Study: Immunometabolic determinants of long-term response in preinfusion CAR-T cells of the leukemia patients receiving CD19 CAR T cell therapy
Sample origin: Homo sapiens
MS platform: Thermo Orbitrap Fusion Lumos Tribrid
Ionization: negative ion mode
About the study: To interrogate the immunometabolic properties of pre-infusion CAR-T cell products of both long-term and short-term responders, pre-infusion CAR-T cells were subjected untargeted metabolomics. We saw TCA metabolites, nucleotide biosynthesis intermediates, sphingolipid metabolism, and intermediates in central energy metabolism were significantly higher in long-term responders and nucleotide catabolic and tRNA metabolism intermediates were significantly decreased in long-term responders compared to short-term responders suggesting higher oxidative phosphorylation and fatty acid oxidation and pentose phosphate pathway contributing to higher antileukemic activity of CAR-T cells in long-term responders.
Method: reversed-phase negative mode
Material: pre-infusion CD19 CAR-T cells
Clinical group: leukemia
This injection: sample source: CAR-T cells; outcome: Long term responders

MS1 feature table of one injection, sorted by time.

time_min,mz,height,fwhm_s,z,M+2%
8.49,495.0280,2.3e5,31,-,-
8.49,454.9959,2.3e5,37,-,-
8.49,525.0185,2.3e5,49,-,-
8.49,500.9996,2.2e5,52,-,-
8.49,561.0182,2.2e5,24,-,-
8.49,466.9959,2.1e5,35,-,-
8.49,384.9929,2.1e5,48,-,-
8.49,850.5622,2.0e5,22,-,-
8.49,487.0022,2.0e5,36,-,-
8.49,507.0277,2.0e5,48,-,-
8.49,565.0122,1.9e5,39,-,-
8.49,457.0307,1.9e5,62,-,-
8.49,480.9931,1.8e5,49,-,-
8.49,567.0285,1.7e5,41,-,-
8.49,422.9900,1.7e5,48,-,-
8.49,424.9870,1.6e5,47,-,-
8.49,505.0314,1.6e5,37,-,-
8.49,526.9961,1.6e5,33,-,-
8.49,538.9961,1.6e5,28,-,-
8.49,495.0462,1.5e5,36,-,-
8.49,617.0253,1.5e5,21,-,-
8.49,539.0346,1.5e5,52,-,-
8.49,364.9853,1.5e5,29,-,-
8.49,589.0120,1.4e5,15,-,-
8.49,571.0410,1.3e5,49,-,-
8.49,609.0185,1.3e5,36,-,-
8.49,494.9900,1.2e5,38,-,-
8.49,516.9933,1.1e5,38,-,-
8.49,579.0658,1.1e5,9,-,-
8.49,256.9850,1.0e5,5,-,-
8.49,525.0564,1.0e5,40,-,-
8.49,330.9829,9.5e4,6,-,-
8.49,459.0460,9.3e4,41,-,-
8.49,130.9929,8.4e4,4,-,-
8.49,505.0499,6.8e4,3,-,-
8.50,451.0026,3.3e5,71,-,-
8.50,449.0055,3.1e5,46,-,-
8.50,202.0432,3.0e5,7,-,-
8.50,549.0181,2.6e5,36,-,-
8.50,493.0120,2.5e5,49,-,-
8.50,488.9995,2.4e5,49,-,-
8.50,509.0055,2.4e5,43,-,-
8.50,531.0277,2.3e5,31,-,-
8.50,461.0246,2.3e5,44,-,-
8.50,434.9896,2.2e5,45,-,-
8.50,473.0245,2.1e5,41,-,-
8.50,523.0216,2.0e5,45,-,-
8.50,581.0247,1.9e5,31,-,-
8.50,470.9896,1.7e5,35,-,-
8.50,555.0286,1.5e5,40,-,-
8.50,557.0055,1.4e5,39,-,-
8.50,577.0319,1.4e5,28,-,-
8.50,392.9805,1.4e5,8,-,-
8.50,605.0251,1.3e5,28,-,-
8.50,402.9836,1.1e5,45,-,-
8.50,146.9878,1.1e5,10,-,-
8.50,269.0034,9.7e4,4,-,-
8.50,625.0308,9.1e4,12,-,-
8.50,553.0505,8.9e4,24,-,-
8.50,380.9801,8.6e4,7,-,-
8.50,190.9941,8.5e4,6,-,-
8.51,438.9837,1.2e5,22,-,-
8.51,647.0532,1.1e5,7,-,-
8.51,575.0349,1.1e5,13,-,-
8.51,194.9250,9.2e4,17,-,-
8.51,497.0431,9.1e4,10,-,-
8.51,250.9954,7.6e4,4,-,-
8.52,209.0032,8.3e4,7,-,-
8.52,503.0526,7.7e4,11,-,-
8.52,356.9801,6.5e4,5,-,-
8.53,481.0123,2.6e5,57,-,-
8.53,513.0367,2.0e5,42,-,-
8.53,545.0250,2.0e5,32,-,-
8.53,493.0306,2.0e5,43,-,-
8.53,555.0084,1.9e5,36,-,-
8.53,514.9960,1.7e5,33,-,-
8.53,577.0124,1.7e5,18,-,-
8.53,611.0353,1.6e5,28,-,-
8.53,492.9931,1.4e5,39,-,-
8.53,583.0217,1.3e5,17,-,-
8.53,597.0569,1.3e5,24,-,-
8.53,589.0319,1.3e5,52,-,-
8.53,613.0309,1.2e5,32,-,-
8.53,607.0223,1.2e5,53,-,-
8.53,414.9840,1.1e5,50,-,-
8.53,623.0353,1.1e5,29,-,-
8.53,595.0226,1.1e5,29,-,-
8.53,428.9812,1.0e5,33,-,-
8.53,627.0091,9.2e4,9,-,-
8.54,475.0213,2.6e5,57,-,-
8.54,547.0219,2.5e5,56,-,-
8.54,497.0057,2.3e5,43,-,-
8.54,501.0185,2.3e5,24,-,-
8.54,517.0314,2.3e5,43,-,-
8.54,527.0153,2.2e5,46,-,-
8.54,512.9992,2.2e5,24,-,-
8.54,456.9931,2.1e5,51,-,-
8.54,557.0248,2.1e5,32,-,-
8.54,547.0026,2.0e5,28,-,-
8.54,585.0188,1.9e5,34,-,-
8.54,478.9959,1.9e5,50,-,-
8.54,458.9899,1.8e5,46,-,-
8.54,559.0022,1.6e5,31,-,-
8.54,593.0249,1.6e5,28,-,-
8.54,489.0372,1.5e5,58,-,-
8.54,202.2499,1.5e5,6,-,-
8.54,579.0084,1.5e5,32,-,-
8.54,339.2008,1.5e5,31,-,-
8.54,611.0143,1.5e5,19,-,-
8.54,378.9837,1.4e5,6,-,-
8.54,619.0214,1.4e5,38,-,-
8.54,509.0433,1.2e5,37,-,-
8.54,366.9839,1.2e5,53,-,-
8.54,773.5830,1.2e5,9,-,-
8.54,595.0021,1.1e5,35,-,-
8.54,173.9264,1.1e5,66,-,-
8.54,542.9900,1.0e5,10,-,-
8.55,202.1118,2.8e5,9,-,-
8.55,511.0024,2.1e5,41,-,-
8.55,523.0025,1.9e5,44,-,-
8.55,550.9961,1.2e5,29,-,-
8.55,530.9901,1.2e5,4,-,-
8.55,129.0197,8.7e4,48,-,-
8.55,520.9862,7.8e4,10,-,-
8.55,591.0487,6.6e4,6,-,-
8.56,524.2796,1.9e5,3,-,-
8.56,477.0369,1.5e5,43,-,-
8.56,525.0373,1.3e5,35,-,-
8.56,815.5561,1.1e5,23,-,-
8.56,498.9836,8.5e4,6,-,-
8.57,559.0218,1.9e5,38,-,-
8.57,591.0285,1.5e5,35,-,-
8.57,521.0439,1.5e5,40,-,-
8.57,536.9992,1.2e5,45,-,-
8.57,325.1848,1.0e5,49,-,-
8.57,307.0193,8.6e4,6,-,-
8.58,202.1152,4.0e5,5,-,-
8.58,202.1088,3.2e5,14,-,-
8.58,201.9993,3.1e5,10,-,-
8.58,202.0445,2.8e5,7,-,-
8.58,513.0185,2.6e5,50,-,-
8.58,475.0023,2.2e5,47,-,-
8.58,201.0732,2.0e5,6,-,-
8.58,229.1810,1.7e5,16,-,-
8.58,571.0216,1.6e5,29,-,-
8.58,541.0314,1.6e5,34,-,-
8.58,573.0188,1.6e5,34,-,-
8.58,202.1293,1.5e5,9,-,-
8.58,531.0474,1.2e5,46,-,-
8.58,851.5667,1.2e5,13,-,-
8.58,563.0537,1.0e5,19,-,-
8.58,486.9837,1.0e5,26,-,-
8.58,485.0426,9.7e4,3,-,-
8.58,508.9870,8.9e4,3,-,-
8.58,166.9939,7.3e4,5,-,-
8.58,543.0088,2.0e5,37,-,-
8.58,559.0414,1.5e5,46,-,-
8.58,563.0155,1.5e5,49,-,-
8.58,631.0211,1.3e5,23,-,-
8.58,304.9855,1.2e5,116,-,-
8.58,215.1660,1.1e5,3,-,-
8.58,256.9853,9.4e4,7,-,-
8.58,212.9978,7.2e4,12,-,-
8.59,178.2919,4.0e5,5,-,-
8.59,605.0451,1.2e5,18,-,-
8.59,577.0502,1.2e5,17,-,-
8.59,585.0381,1.0e5,7,-,-
8.59,178.9940,9.1e4,6,-,-
8.59,122.0251,6.2e4,8,-,-
8.62,500.2794,3.5e5,4,-,-
8.62,277.1449,1.6e5,2,-,-
8.62,609.0390,7.0e4,4,-,-
8.62,551.0340,2.7e5,34,-,-
8.62,564.9922,1.1e5,32,-,-
8.62,274.9954,8.9e4,72,-,-
8.62,683.0347,8.8e4,14,-,-
8.63,543.0282,1.8e5,41,-,-
8.63,567.0083,1.7e5,38,-,-
8.63,127.0152,7.3e4,13,-,-
8.64,178.2929,3.2e5,3,-,-
8.64,551.0151,1.4e5,45,-,-
8.64,202.1353,1.3e5,13,-,-
8.64,548.9994,1.2e5,31,-,-
8.64,587.0352,1.1e5,20,-,-
8.64,615.0085,1.1e5,37,-,-
8.64,557.0441,1.0e5,29,-,-
8.64,552.9925,9.6e4,23,-,-
8.64,271.2287,8.2e4,4,-,-
8.64,131.0352,8.0e4,52,-,-
8.64,205.0090,7.7e4,5,-,-
8.64,190.9942,7.3e4,5,-,-
8.65,569.0243,2.3e5,38,-,-
8.65,390.9832,1.1e5,6,-,-
8.65,574.9959,8.7e4,14,-,-
8.65,530.9901,6.3e4,4,-,-
8.65,509.0621,6.3e4,3,-,-
8.66,201.9991,3.3e5,5,-,-
8.66,808.3132,3.3e5,15,-,-
8.66,615.0475,1.7e5,36,-,-
8.66,591.0086,1.3e5,20,-,-
